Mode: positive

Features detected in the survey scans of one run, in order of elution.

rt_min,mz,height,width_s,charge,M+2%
7.28,893.552,6.1e3,5,-,-
7.28,477.230,5.3e3,4,-,-
7.28,556.335,4.4e3,3,-,-
7.29,317.179,1.4e4,3,1,-
7.29,335.152,9.0e3,6,-,-
7.29,261.223,6.9e3,2,-,-
7.29,104.106,1.1e4,6,-,-
7.29,582.232,8.3e3,10,1,43
7.29,560.370,8.2e3,4,1,-
7.29,586.239,4.6e3,8,1,-
7.30,570.276,7.4e3,13,1,-
7.30,417.237,6.5e3,12,-,-
7.30,538.386,1.3e4,4,1,-
7.30,307.678,3.9e3,3,-,-
7.31,751.412,9.3e3,3,-,-
7.31,530.296,5.6e3,3,-,-
7.32,492.572,1.8e4,2,-,-
7.32,340.393,1.4e4,3,-,-
7.32,450.299,4.5e3,3,-,-
7.32,320.331,4.4e3,3,-,-
7.32,265.650,8.6e3,3,2,-
7.32,508.432,6.7e3,3,1,-
7.32,487.247,4.9e3,3,-,-
7.33,263.237,3.4e4,3,1,-
7.33,439.231,2.1e4,3,-,-
7.33,245.227,1.6e4,3,1,-
7.33,554.480,6.3e3,3,1,-
7.33,337.274,3.2e4,3,1,-
7.33,377.265,3.0e4,3,1,5
7.33,197.121,2.5e4,2,2,-
7.33,355.284,1.6e4,3,1,-
7.33,319.192,4.8e3,3,-,-
7.34,536.408,1.3e4,3,-,-
7.34,319.197,4.5e3,4,-,-
7.34,650.438,4.3e3,4,1,-
7.35,480.310,8.2e3,3,1,-
7.35,419.254,4.3e3,14,-,-
7.35,261.219,6.2e3,2,-,-
7.35,427.303,5.6e3,7,-,-
7.37,326.305,1.4e4,5,1,-
7.37,399.769,1.2e4,26,2,-
7.37,125.986,2.8e4,12,-,-
7.37,134.117,4.1e3,18,-,-
7.38,217.104,6.2e3,8,-,-
7.38,412.777,4.9e3,24,1,-
7.38,494.316,4.9e3,2,-,-
7.38,142.980,6.5e3,14,-,-
7.38,225.911,5.5e3,19,-,-
7.39,361.234,1.1e4,17,1,-
7.39,472.362,4.3e3,10,-,-
7.39,552.329,1.5e4,16,-,-
7.40,371.264,1.0e4,22,-,-
7.40,143.958,6.1e3,12,-,-
7.40,305.245,4.9e3,3,-,-
7.40,337.104,4.0e3,17,-,-
7.40,184.985,8.0e3,12,-,-
7.41,518.322,1.6e4,3,1,-
7.41,478.328,1.5e4,5,1,-
7.41,751.399,6.8e3,3,-,-
7.41,217.107,6.4e3,3,-,-
7.41,428.335,5.9e3,11,-,-
7.41,355.319,5.9e3,2,-,-
7.41,553.329,4.4e3,12,-,-
7.42,574.311,3.9e3,8,-,-
7.42,514.328,2.8e4,4,1,-
7.42,492.572,7.1e3,2,-,-
7.43,265.650,4.7e3,3,2,-
7.43,893.557,4.3e3,12,1,-
7.43,560.370,3.0e4,3,1,-
7.43,730.524,8.0e3,3,-,-
7.45,445.270,7.6e3,13,1,-
7.46,536.408,6.8e3,3,-,-
7.46,503.274,5.5e3,8,-,-
7.46,329.577,3.5e4,2,1,-
7.46,754.533,2.5e4,3,1,-
7.46,293.227,2.4e4,3,1,-
7.46,832.577,1.7e4,4,-,-
7.46,782.850,1.5e4,2,-,-
7.46,383.165,1.2e4,3,1,-
7.46,717.415,8.7e3,3,1,-
7.46,805.553,8.7e3,3,-,-
7.46,259.170,8.6e3,3,1,-
7.46,215.179,7.9e3,2,-,-
7.46,115.054,6.9e3,3,-,-
7.46,389.180,6.0e3,3,-,-
7.46,723.496,5.9e3,7,-,-
7.46,273.183,5.5e3,3,-,-
7.46,753.521,5.3e3,6,-,-
7.46,287.201,5.1e3,3,-,-
7.46,175.148,4.8e3,3,-,-
7.46,233.152,4.5e3,3,-,-
7.46,779.540,4.5e3,3,-,-
7.46,742.553,4.5e3,6,-,-
7.46,161.131,4.0e3,3,-,-
7.47,435.181,7.6e3,5,1,-
7.47,247.167,7.6e3,4,-,-
7.47,540.342,7.3e3,3,1,-
7.47,128.061,6.5e3,3,-,-
7.47,245.154,6.4e3,3,-,-
7.47,382.160,4.6e3,3,-,-
